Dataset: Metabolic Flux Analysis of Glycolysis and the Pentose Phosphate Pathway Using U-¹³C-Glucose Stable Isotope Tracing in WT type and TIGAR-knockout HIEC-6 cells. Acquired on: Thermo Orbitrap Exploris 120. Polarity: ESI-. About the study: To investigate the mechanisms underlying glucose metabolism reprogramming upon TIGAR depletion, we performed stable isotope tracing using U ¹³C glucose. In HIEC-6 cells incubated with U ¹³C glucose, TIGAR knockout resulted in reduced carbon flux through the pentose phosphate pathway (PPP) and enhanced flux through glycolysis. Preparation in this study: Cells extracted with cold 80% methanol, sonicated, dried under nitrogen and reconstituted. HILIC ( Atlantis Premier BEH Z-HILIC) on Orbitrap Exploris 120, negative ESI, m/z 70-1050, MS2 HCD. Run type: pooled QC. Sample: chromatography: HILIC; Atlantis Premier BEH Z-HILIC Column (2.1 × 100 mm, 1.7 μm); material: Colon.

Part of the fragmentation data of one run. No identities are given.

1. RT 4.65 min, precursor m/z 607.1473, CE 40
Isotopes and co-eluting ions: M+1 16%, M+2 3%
104.0358  11.1
186.0380  6.3
192.2157  3.1
201.0721  38.0
202.0788  87.3
203.0867  100.0
419.6865  3.0

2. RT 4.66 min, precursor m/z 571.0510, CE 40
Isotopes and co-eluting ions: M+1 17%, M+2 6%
92.0799  3.2
104.0356  13.9
152.9956  9.4
201.0711  39.0
202.0557  5.1
202.0788  99.1
203.0336  3.4
203.0866  100.0
280.0226  5.0

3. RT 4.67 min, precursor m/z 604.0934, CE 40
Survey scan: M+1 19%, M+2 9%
74.0249  4.8
104.0354  38.4
186.0393  5.1
201.0716  43.1
202.0580  2.1
202.0788  100.0
203.0873  90.5
231.0597  21.8
392.4480  3.0

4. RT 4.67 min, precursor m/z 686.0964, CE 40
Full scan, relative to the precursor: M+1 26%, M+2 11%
104.0353  36.5
186.0397  4.8
201.0721  45.0
202.0788  100.0
203.0867  97.8
231.0594  19.7
262.0154  2.7
526.7891  3.7

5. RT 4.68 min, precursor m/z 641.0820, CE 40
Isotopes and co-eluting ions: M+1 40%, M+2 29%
59.0640  4.6
74.0250  4.9
94.9974  12.8
104.0353  38.8
186.0382  16.0
201.0714  44.8
202.0788  99.9
203.0871  100.0
231.0604  13.0
543.0541  6.5

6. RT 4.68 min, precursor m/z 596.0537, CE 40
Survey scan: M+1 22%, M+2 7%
59.0140  4.3
70.0826  3.1
104.0353  28.0
141.0173  7.7
166.0720  3.3
186.0398  19.1
201.0711  45.3
202.0788  77.7
203.0867  100.0
383.1223  3.2

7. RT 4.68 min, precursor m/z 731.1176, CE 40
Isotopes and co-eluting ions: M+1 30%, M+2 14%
66.0981  3.4
104.0360  10.8
185.1604  3.7
201.0722  37.6
202.0788  96.8
203.0870  100.0
208.0286  3.1
231.0605  7.8
720.0040  3.1

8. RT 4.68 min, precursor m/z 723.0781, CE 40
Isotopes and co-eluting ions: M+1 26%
59.8861  2.5
104.0355  18.1
178.1999  2.4
186.0385  3.6
201.0712  41.0
202.0788  96.2
203.0870  100.0
231.0603  4.7
350.0402  2.4
506.5221  2.5

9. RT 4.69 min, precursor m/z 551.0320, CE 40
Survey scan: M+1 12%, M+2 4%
59.0138  13.1
67.9190  2.4
141.0170  17.3
147.1007  2.2
201.0715  35.9
202.0788  87.2
203.0872  100.0
219.0821  3.1
223.0207  3.7

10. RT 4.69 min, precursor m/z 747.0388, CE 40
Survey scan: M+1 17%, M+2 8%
59.0141  2.8
104.0354  4.6
201.0715  44.4
202.0788  100.0
203.0515  2.9
203.0869  99.6
275.0250  4.1
301.7851  3.0
357.0264  3.0
439.0294  4.8

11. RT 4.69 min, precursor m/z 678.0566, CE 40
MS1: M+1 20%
53.9261  2.7
59.0139  3.8
100.9739  2.8
104.0353  14.6
141.0176  4.3
186.0387  9.1
201.0715  40.6
202.0788  97.2
203.0867  100.0
209.1326  2.6

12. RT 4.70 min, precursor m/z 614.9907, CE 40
59.8924  2.3
82.0062  2.3
132.9585  2.9
160.9539  3.0
181.0832  2.3
201.0709  43.5
202.0788  91.2
203.0869  100.0
287.9785  5.4
369.9824  7.8

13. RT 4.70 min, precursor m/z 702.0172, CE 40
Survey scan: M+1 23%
59.0140  6.2
141.0174  4.8
201.0718  42.9
202.0788  98.5
203.0869  100.0
246.9822  4.2
248.0130  5.1
330.0164  4.2
412.0212  7.3
456.0077  4.2

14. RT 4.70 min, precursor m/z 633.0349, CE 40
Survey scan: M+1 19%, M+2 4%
59.0139  14.6
99.1303  2.2
141.0170  16.5
201.0301  2.5
201.0716  37.3
202.0788  98.6
203.0524  2.8
203.0870  100.0
305.0242  4.1
607.1021  3.7

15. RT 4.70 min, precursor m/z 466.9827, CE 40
59.0140  3.0
145.9418  5.3
162.0539  2.9
174.9689  14.5
201.0719  44.3
202.0788  100.0
202.9782  3.8
203.0869  95.2
220.9742  16.2
302.9776  3.0

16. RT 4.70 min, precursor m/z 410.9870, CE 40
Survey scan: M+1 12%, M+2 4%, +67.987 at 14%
59.0139  19.5
141.0173  11.9
201.0717  40.9
202.0533  2.9
202.0788  87.8
203.0868  100.0
246.9819  17.0
328.9857  3.4
333.2997  2.1

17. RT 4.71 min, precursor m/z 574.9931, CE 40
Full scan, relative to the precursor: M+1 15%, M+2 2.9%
59.0140  14.2
85.1045  2.4
104.0363  2.4
141.0169  12.2
167.0716  2.5
201.0715  44.2
202.0788  100.0
203.0869  98.3
246.9833  16.0
328.9842  13.0

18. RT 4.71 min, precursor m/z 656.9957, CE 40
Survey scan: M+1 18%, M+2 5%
59.0139  10.4
141.0177  10.0
201.0266  2.9
201.0495  3.6
201.0713  37.9
202.0788  94.4
203.0871  100.0
246.9819  14.8
328.9852  11.5
410.9879  4.8

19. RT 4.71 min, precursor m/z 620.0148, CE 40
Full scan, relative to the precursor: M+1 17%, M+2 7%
59.0141  3.6
77.9057  2.6
141.0171  3.9
142.0641  2.5
201.0715  38.9
202.0788  86.7
203.0871  100.0
219.0833  2.9
248.0137  3.5
330.0131  3.7

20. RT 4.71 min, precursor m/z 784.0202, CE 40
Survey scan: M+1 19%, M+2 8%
59.0138  5.3
141.0174  3.3
201.0715  43.1
202.0581  2.2
202.0788  92.2
202.9782  3.2
203.0871  100.0
246.9841  3.0
347.3595  2.4
494.0293  2.5

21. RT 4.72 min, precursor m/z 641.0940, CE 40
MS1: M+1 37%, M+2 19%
94.9973  7.9
104.0355  6.2
173.0247  2.5
201.0715  39.6
202.0788  100.0
203.0521  2.8
203.0869  92.9
460.4614  2.2
543.0585  4.2

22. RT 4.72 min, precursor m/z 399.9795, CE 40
59.0139  25.5
141.0177  4.4
191.9844  3.7
201.0715  43.8
202.0578  1.4
202.0788  99.1
202.9787  3.0
203.0870  100.0
235.9749  16.5
368.4345  2.4

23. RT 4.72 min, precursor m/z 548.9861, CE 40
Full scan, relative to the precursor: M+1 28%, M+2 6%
174.9690  3.8
201.0716  47.9
202.0788  100.0
203.0524  2.7
203.0870  89.6
220.9744  5.4
302.9767  3.9
340.0269  2.4
384.9857  2.6
488.2554  2.3

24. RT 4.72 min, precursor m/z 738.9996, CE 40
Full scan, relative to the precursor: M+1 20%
59.0141  6.7
141.0166  5.0
201.0717  40.6
202.0788  100.0
203.0869  92.8
246.9814  8.9
257.1019  2.4
314.9294  2.3
328.9860  8.1
410.9875  6.9

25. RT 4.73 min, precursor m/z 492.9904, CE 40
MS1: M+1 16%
59.0141  11.8
141.0166  6.1
201.0715  35.5
202.0788  85.1
203.0872  100.0
219.0853  2.6
246.9820  7.9
328.9873  9.8
447.8237  2.6

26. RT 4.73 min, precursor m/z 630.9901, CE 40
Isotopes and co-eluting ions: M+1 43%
174.9689  3.8
196.1437  2.5
201.0715  42.3
202.0788  100.0
203.0872  95.0
220.9734  3.9
244.8025  2.9
314.1512  2.8
373.0359  2.8

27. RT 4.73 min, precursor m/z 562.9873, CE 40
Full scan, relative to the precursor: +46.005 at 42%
59.0140  5.6
60.9370  3.1
114.0043  2.9
141.0173  3.9
201.0717  34.9
202.0788  89.5
203.0872  100.0
235.9750  4.0
317.9805  3.9
444.8766  2.8

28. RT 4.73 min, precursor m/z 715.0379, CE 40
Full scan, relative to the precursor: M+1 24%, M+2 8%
59.0140  8.4
141.0175  12.9
201.0237  3.3
201.0717  35.3
202.0788  93.1
202.9787  4.3
203.0871  100.0
305.0245  3.1
307.7382  2.8
469.0880  3.1

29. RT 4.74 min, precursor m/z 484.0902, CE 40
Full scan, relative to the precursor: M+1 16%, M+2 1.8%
150.0178  3.4
167.0437  5.1
201.0710  36.0
202.0788  100.0
203.0484  4.2
203.0873  91.2
220.0703  24.0
238.0806  40.6
317.6920  4.0
320.0844  44.8

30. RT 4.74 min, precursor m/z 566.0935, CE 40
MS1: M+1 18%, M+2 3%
167.0445  5.9
176.2047  2.9
201.0715  35.5
202.0788  100.0
203.0481  4.6
203.0870  99.2
220.0701  18.6
238.0814  28.7
320.0847  31.5
402.0864  8.5
